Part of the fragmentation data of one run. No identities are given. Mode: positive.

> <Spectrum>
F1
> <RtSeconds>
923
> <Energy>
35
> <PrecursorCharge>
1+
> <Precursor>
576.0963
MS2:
306.075;155
342.110;277
396.274;660
412.883;111
414.366;282
456.056;304
486.258;1000
516.061;55
540.261;311
558.064;794

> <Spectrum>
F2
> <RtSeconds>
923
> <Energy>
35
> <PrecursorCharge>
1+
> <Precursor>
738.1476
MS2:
239.749;54
276.078;60
294.170;51
306.224;109
377.321;39
378.042;39
396.006;859
413.741;316
438.363;93
456.106;479
468.107;606
486.026;1000
499.239;152
515.566;39
539.991;294
546.051;108
557.509;48
558.117;862
576.134;820
630.317;80
634.441;68
647.953;834
679.352;79
708.201;141
719.442;68
720.081;316

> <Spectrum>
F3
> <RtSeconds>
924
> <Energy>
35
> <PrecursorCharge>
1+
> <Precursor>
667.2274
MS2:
271.332;115
283.263;71
325.082;869
395.243;475
468.680;310
487.134;645
489.291;220
534.205;416
577.185;277
612.672;297
631.130;97
648.428;212
649.264;1000

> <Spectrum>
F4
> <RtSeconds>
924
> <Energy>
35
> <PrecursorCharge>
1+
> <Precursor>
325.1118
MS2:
144.933;39
145.926;64
163.020;94
163.866;55
218.000;49
230.049;34
253.923;86
258.950;39
259.821;196
269.191;128
272.067;224
289.797;1000
308.105;201

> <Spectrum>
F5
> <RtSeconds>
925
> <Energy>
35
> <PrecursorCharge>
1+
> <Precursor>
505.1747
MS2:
199.072;219
263.101;67
266.790;48
270.938;99
272.013;55
289.020;71
307.084;195
324.994;616
325.993;179
361.314;142
383.376;292
399.061;115
407.218;86
438.743;139
468.262;92
469.200;132
485.159;96
486.558;514
487.248;1000
488.400;108

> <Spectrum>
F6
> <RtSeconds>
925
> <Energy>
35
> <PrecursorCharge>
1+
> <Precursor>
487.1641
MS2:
162.865;56
271.273;43
288.968;216
289.845;227
307.985;35
324.953;424
326.011;1000
350.197;47
357.150;70
362.164;44
375.342;38
443.058;42
451.751;325
469.723;117
470.465;96

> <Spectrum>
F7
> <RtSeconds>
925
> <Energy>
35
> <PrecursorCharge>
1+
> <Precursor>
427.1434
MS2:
180.965;42
198.957;157
210.942;73
228.958;260
246.947;236
258.873;58
264.972;1000
270.894;62
288.841;220
301.115;38
307.043;59
318.980;64
324.923;635
336.940;116
367.037;82
373.104;67
390.911;187
408.422;56
409.130;322

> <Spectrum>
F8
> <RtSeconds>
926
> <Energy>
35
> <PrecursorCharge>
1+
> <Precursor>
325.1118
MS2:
144.986;45
145.830;46
162.904;63
163.924;101
241.909;38
254.216;64
259.876;138
269.223;76
272.114;222
280.003;36
289.307;262
290.073;1000
308.186;177

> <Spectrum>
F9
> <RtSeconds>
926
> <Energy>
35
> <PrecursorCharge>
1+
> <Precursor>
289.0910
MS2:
98.970;69
116.922;47
126.967;285
144.964;136
163.076;64
169.045;56
173.126;65
181.155;32
182.976;36
192.932;38
198.861;138
207.021;43
210.980;153
217.013;31
222.909;127
228.869;121
235.047;51
241.104;86
243.071;98
253.075;531
258.988;64
261.129;45
270.289;88
271.115;1000
279.915;33

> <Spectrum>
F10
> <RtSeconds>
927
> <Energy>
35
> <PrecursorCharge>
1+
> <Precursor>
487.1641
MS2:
145.021;42
162.907;93
181.937;128
226.187;53
241.022;32
270.921;99
271.998;89
289.006;150
290.039;296
308.370;43
310.235;57
324.915;945
325.937;1000
327.212;60
332.338;31
398.233;215
416.330;101
434.795;45
446.333;36
452.255;399
457.740;44
470.228;541
471.463;42
479.240;140

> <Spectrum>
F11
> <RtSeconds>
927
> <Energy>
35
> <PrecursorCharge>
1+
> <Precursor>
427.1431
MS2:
180.860;51
199.032;113
210.942;34
228.906;164
246.873;155
264.971;1000
288.904;103
307.011;62
319.085;58
324.932;404
331.177;34
336.834;51
348.874;33
367.123;93
373.083;108
390.876;173
408.979;379

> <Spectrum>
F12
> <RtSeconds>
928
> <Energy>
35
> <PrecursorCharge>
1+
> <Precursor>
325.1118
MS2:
126.962;47
144.904;52
145.949;37
162.964;83
163.986;40
223.929;52
242.118;35
248.150;31
253.929;82
258.946;78
259.876;142
268.178;31
269.336;144
271.943;206
290.029;1000
308.064;239

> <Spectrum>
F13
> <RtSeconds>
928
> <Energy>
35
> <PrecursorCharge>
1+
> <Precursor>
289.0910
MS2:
98.926;41
108.886;62
116.997;34
127.047;172
140.987;47
144.924;75
150.867;30
162.994;100
168.930;65
183.119;41
187.120;35
189.130;35
193.111;48
198.951;130
203.193;30
206.909;33
211.047;148
223.068;83
225.189;129
229.021;93
241.042;78
243.104;131
253.052;196
259.065;52
261.101;66
271.000;1000

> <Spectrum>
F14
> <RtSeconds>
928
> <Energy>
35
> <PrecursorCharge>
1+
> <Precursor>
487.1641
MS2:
162.849;120
235.871;30
260.080;40
270.941;90
281.296;42
289.026;177
289.938;275
307.764;149
324.900;476
325.959;1000
344.088;129
362.177;88
367.791;59
389.470;120
397.753;47
434.483;32
451.897;135
457.943;67
469.519;115
470.291;200

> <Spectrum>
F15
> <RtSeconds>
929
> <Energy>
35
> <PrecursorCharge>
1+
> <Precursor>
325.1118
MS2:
145.015;91
162.822;103
164.828;112
216.937;35
219.060;89
224.972;35
243.146;47
249.134;39
255.177;90
259.101;88
261.054;122
270.987;79
273.114;135
281.158;147
288.868;187
289.687;32
290.856;1000
296.958;36
309.255;572

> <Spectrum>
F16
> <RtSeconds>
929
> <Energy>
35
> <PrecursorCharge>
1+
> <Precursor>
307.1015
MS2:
126.984;102
152.970;32
161.132;36
162.976;148
199.059;112
202.998;34
204.126;42
210.961;31
216.962;44
219.066;40
225.116;45
229.084;122
240.985;130
243.111;80
247.031;39
252.910;85
258.995;31
261.099;109
271.033;377
278.947;117
288.975;1000

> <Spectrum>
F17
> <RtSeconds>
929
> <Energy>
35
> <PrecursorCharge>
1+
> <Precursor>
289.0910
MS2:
96.892;38
98.862;36
108.935;53
116.978;42
126.965;218
144.857;122
162.851;63
181.073;38
193.076;54
199.099;94
207.118;31
208.109;39
210.949;126
223.059;116
225.139;54
229.072;106
235.110;60
241.051;95
242.959;177
253.145;348
259.135;35
260.971;62
271.026;1000
280.046;38

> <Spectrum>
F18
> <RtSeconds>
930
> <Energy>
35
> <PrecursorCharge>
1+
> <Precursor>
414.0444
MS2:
294.102;119
323.992;1000
395.697;161
396.312;119

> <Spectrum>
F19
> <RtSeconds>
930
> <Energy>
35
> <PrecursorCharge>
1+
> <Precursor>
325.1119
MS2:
162.829;45
207.089;46
214.912;49
219.049;81
236.878;85
242.814;70
245.143;46
254.879;117
259.295;64
260.710;126
271.064;56
272.973;170
277.281;58
279.069;39
281.227;63
288.891;123
290.726;1000
297.075;62
299.164;76
309.028;515
318.284;179

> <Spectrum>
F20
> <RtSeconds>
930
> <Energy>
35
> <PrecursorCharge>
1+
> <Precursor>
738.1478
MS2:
275.886;95
303.376;37
306.299;58
337.093;51
366.058;111
378.137;49
395.960;1000
437.787;62
456.253;484
467.964;94
486.109;812
522.077;47
539.736;74
557.964;500
566.611;74
576.199;551
618.111;66
645.978;54
648.072;649
653.472;45
674.655;67
678.483;153
698.426;182
701.923;163
719.456;73
720.077;161

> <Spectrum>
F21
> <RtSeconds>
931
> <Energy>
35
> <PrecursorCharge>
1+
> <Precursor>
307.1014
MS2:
116.979;60
127.011;81
144.977;105
163.005;140
165.120;34
198.939;110
204.096;37
205.159;62
210.946;38
213.206;33
217.112;41
219.115;36
225.067;53
228.929;176
241.030;145
243.055;124
247.161;40
253.000;59
258.938;68
260.974;94
271.125;377
276.937;35
279.020;100
289.138;1000

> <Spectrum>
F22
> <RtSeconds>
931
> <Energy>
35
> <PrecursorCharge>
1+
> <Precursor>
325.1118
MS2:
126.987;71
128.984;51
135.115;38
137.065;30
144.812;47
165.074;85
182.998;52
212.905;32
214.948;45
229.133;32
248.946;41
251.141;31
252.002;40
254.795;47
260.882;297
263.114;37
271.063;72
273.020;195
281.160;79
288.984;98
290.287;246
290.990;1000
299.158;92
309.173;527

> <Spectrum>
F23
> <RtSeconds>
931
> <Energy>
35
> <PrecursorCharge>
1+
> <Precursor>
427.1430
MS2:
199.031;116
204.831;41
211.038;40
229.001;294
246.830;229
264.944;1000
283.007;32
288.686;143
301.224;42
306.920;135
318.965;43
324.944;479
336.922;203
342.829;40
349.085;35
360.877;40
367.057;82
372.967;69
383.053;41
385.160;34
391.010;260
408.474;139
409.205;307
417.824;57

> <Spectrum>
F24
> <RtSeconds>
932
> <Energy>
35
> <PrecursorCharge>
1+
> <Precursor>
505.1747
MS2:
182.038;85
212.210;32
220.142;30
230.148;71
259.991;43
261.146;32
325.878;138
362.074;86
406.454;81
460.137;63
469.279;31
470.463;42
488.134;1000

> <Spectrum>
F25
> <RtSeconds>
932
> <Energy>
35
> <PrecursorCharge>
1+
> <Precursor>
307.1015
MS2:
117.056;38
126.981;80
145.010;116
162.865;122
198.987;110
204.097;30
205.087;37
211.049;44
219.107;35
225.044;46
229.073;119
240.934;112
242.993;86
253.159;60
259.007;49
261.042;125
270.983;339
278.859;87
289.033;1000

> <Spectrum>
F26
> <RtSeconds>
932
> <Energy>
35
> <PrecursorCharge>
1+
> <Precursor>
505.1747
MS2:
163.120;30
182.062;125
212.125;63
272.269;86
296.308;35
326.093;217
344.024;74
488.133;1000
491.294;94

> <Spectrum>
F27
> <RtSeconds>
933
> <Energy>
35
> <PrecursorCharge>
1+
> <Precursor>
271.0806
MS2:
80.895;51
108.920;83
110.965;92
114.956;30
126.950;283
134.951;64
136.962;38
144.922;164
151.055;67
153.135;49
156.961;45
162.897;48
164.983;98
169.011;45
172.976;80
176.946;73
179.040;69
181.089;113
183.143;47
186.876;31
188.930;76
192.984;295
194.994;31
199.055;48
204.854;115
207.088;87
209.066;42
211.084;143
217.105;46
223.035;108
224.998;178
229.121;60
235.122;264
241.074;153
243.067;131
252.958;1000

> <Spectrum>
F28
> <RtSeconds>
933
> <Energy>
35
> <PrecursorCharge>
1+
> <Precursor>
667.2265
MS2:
325.266;989
451.222;159
452.377;204
487.293;124
505.233;162
649.120;151
654.334;1000
655.043;437

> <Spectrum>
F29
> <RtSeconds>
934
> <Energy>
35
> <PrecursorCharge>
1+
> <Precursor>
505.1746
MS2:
248.777;43
262.235;32
325.334;171
326.181;44
354.973;36
362.127;72
469.572;45
488.193;1000

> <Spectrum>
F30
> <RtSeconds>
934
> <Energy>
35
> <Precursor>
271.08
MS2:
97.017;45
98.945;39
108.936;111
122.830;34
126.979;310
145.026;119
146.914;42
153.176;34
156.978;34
162.987;102
165.105;37
169.080;50
172.936;97
174.985;48
176.966;77
180.888;114
183.029;56
189.078;65
192.972;223
195.014;50
196.980;45
199.011;34
204.944;122
207.037;94
211.104;232
216.988;52
223.000;104
224.989;144
235.026;326
241.149;176
243.019;123
253.079;1000

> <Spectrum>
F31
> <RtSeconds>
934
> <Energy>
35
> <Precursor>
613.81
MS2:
220.802;109
253.068;231
288.938;356
357.444;71
433.438;317
443.318;1000
451.664;507
452.360;163
484.547;162
485.190;59
494.206;109
515.198;141
517.553;125
532.061;237
552.698;206
559.307;271
577.435;102
595.222;636
596.383;559

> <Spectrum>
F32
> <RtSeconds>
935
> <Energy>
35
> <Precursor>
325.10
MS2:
126.893;53
144.940;95
162.853;188
216.840;50
228.916;31
241.014;33
247.057;34
252.910;86
258.041;36
258.901;174
270.966;278
288.252;152
288.904;1000
307.075;176

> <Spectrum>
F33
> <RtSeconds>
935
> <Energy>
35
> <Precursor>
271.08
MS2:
98.965;54
108.943;111
124.947;38
126.937;290
139.146;54
145.048;38
150.852;48
161.098;48
162.951;110
172.974;56
176.940;59
181.016;104
189.075;106
193.048;163
195.038;36
198.985;43
204.907;42
206.999;131
208.967;31
211.171;109
223.076;36
225.006;196
235.075;183
241.090;130
243.092;137
253.102;1000

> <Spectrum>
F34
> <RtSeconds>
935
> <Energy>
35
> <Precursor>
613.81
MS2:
211.087;45
216.879;68
230.059;171
325.354;40
362.130;93
404.990;143
442.189;330
443.204;1000
451.384;83
484.552;89
532.210;71
560.285;221
577.081;107
595.012;187

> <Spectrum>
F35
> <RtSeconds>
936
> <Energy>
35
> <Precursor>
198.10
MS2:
162.864;262
179.928;1000
180.955;80

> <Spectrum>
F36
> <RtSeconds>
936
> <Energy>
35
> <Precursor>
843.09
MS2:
561.592;619
714.546;323
742.354;567
780.308;1000
825.227;269

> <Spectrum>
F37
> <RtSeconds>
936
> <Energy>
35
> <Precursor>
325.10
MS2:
126.867;42
144.939;77
162.948;108
216.874;39
252.980;78
258.797;150
271.020;231
288.831;1000
307.009;161

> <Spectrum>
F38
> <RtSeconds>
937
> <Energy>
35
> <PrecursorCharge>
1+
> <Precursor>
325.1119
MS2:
126.990;56
144.915;73
162.910;153
216.811;45
228.965;34
240.844;48
247.066;41
253.061;64
270.994;228
288.256;102
288.868;1000
307.062;170

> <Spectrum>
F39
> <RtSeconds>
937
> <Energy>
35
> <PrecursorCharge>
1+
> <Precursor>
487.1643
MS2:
258.910;37
271.058;70
288.903;166
306.700;79
325.019;1000
451.241;64
468.197;60
469.065;49

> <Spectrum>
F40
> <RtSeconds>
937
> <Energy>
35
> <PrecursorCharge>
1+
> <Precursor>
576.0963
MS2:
257.071;117
268.113;155
275.911;40
360.115;116
396.069;139
413.979;119
456.314;401
457.027;51
485.964;1000
492.442;87
522.557;37
539.039;66
540.298;59
546.088;136
558.127;537
559.271;31

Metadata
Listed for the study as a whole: food metagenome, blank sample
MS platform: LTQ-FT (Thermo Fisher Scientific)
Run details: food: Honey; organism: food metagenome
Project: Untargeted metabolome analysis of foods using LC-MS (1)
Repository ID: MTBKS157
